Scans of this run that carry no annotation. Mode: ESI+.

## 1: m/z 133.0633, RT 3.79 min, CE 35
{50.9542   58%, 70.0598   55%, 78.8852   57%, 105.0701   100%, 133.0643   78%}

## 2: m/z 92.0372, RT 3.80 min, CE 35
{52.0189   100%, 65.0267   17%, 66.0218   8%, 92.0375   9%}

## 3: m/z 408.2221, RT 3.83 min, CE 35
{99.0444   96%, 131.9974   74%, 180.9454   82%, 184.0732   100%, 221.2521   83%, 226.7550   81%, 396.2344   96%}

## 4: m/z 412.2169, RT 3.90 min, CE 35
{78.8773   57%, 78.9580   52%, 184.0733   83%, 187.0969   77%, 192.0645   52%, 205.1069   84%, 222.9258   53%, 231.9115   55%, 243.9133   53%, 291.7225   49%, 371.7962   58%, 412.2159   100%}

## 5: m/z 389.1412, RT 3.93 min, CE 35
{70.0655   1%, 78.9968   2%, 86.0965   2%, 135.9165   1%, 158.8145   2%, 252.3111   1%, 252.7782   1%, 379.8846   2%, 389.1412   100%}

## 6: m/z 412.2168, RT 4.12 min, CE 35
{57.9427   28%, 59.0611   55%, 63.8874   25%, 91.0492   27%, 98.0989   28%, 103.0393   29%, 119.0975   29%, 124.0805   32%, 184.0734   41%, 187.0968   100%, 261.2628   33%, 395.4799   31%, 410.2243   29%}

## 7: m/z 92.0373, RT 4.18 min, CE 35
{50.0399   6%, 52.0190   100%, 65.0267   22%, 78.9965   7%, 85.1169   6%, 92.0374   14%}

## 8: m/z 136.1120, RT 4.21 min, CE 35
{121.0887   2%, 136.1120   100%}

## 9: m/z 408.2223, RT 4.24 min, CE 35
{56.0139   75%, 78.0778   63%, 80.9972   70%, 120.9417   76%, 122.1402   73%, 144.0033   70%, 193.2142   69%, 195.1226   100%, 281.1704   89%, 326.2559   82%, 381.4659   84%}

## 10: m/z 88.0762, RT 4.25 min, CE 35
{70.0658   32%, 71.0498   1%, 88.0762   100%}

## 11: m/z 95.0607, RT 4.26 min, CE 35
{53.9982   10%, 54.0346   33%, 67.0549   17%, 68.0501   10%, 72.0285   20%, 95.0608   100%}

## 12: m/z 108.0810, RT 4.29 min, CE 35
{67.0549   1%, 78.0579   1%, 108.0810   100%}

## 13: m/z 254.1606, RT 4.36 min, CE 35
{136.0617   3%, 138.0622   4%, 149.0710   10%, 175.0499   6%, 192.0766   100%, 209.1031   83%}

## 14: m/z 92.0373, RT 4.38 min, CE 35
{52.0190   100%, 65.0267   21%, 66.0220   7%, 68.0963   5%, 90.0519   7%, 92.0374   17%}

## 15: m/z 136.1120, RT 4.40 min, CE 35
{121.0888   2%, 136.1120   100%}

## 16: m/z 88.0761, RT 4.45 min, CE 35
{70.0658   28%, 88.0762   100%}

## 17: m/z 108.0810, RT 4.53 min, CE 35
{67.0549   1%, 75.9929   1%, 108.0811   100%}

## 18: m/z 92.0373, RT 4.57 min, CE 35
{52.0190   100%, 62.0931   7%, 65.0267   21%, 66.9070   8%, 75.9020   7%, 92.0374   15%}

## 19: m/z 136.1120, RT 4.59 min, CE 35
{121.0886   2%, 136.1120   100%}

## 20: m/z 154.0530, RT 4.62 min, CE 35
{58.0659   34%, 59.0737   6%, 72.0814   12%, 109.0649   2%, 126.0915   1%, 136.0755   1%, 154.0530   100%}

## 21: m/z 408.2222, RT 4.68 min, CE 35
{51.0021   56%, 58.9565   53%, 69.0698   58%, 79.9931   69%, 86.0968   84%, 89.0603   62%, 121.8378   68%, 136.0896   73%, 225.8398   100%, 251.1831   65%, 315.7603   63%}

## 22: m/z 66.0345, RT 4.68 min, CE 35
{54.5239   3%, 56.2397   3%, 56.9321   3%, 63.5709   4%, 66.0345   100%}

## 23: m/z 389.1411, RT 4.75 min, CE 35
{52.9261   2%, 56.9229   2%, 85.0473   2%, 88.9085   2%, 107.0379   2%, 149.1651   3%, 226.7833   2%, 235.8551   2%, 389.1412   100%}

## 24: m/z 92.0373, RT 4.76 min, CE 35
{52.0190   100%, 63.8998   6%, 65.0267   21%, 92.0374   10%}

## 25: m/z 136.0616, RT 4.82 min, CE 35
{119.0354   2%, 136.0617   100%}

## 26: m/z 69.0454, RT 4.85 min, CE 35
{69.0454   100%}

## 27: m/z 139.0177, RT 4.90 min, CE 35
{56.9655   12%, 94.0654   3%, 111.0555   4%, 121.0398   100%, 121.0762   4%}

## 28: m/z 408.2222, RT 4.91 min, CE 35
{89.0603   100%, 113.0073   69%, 120.0813   87%, 122.9559   81%, 195.1232   79%, 217.1060   87%, 235.2457   82%, 258.1281   86%, 379.1670   75%, 402.7540   80%}

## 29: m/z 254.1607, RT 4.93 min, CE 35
{149.0710   9%, 175.0502   5%, 192.0766   100%, 209.1031   98%}

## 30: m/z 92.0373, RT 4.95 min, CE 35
{52.0190   100%, 65.0266   23%, 69.8993   7%, 72.9061   7%, 92.0372   9%}

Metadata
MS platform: Q Exactive
This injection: dose: 90 nM; setting: Puget Sound seawater, 8 m depth, summer; method: HILIC positive mode DDA; latitude and longitude as deposited: 48.15 N, 123.01 W; time: 96 hours; treatment: 13C7,15N-labelled homarine; material: marine particulate matter on filter
Project: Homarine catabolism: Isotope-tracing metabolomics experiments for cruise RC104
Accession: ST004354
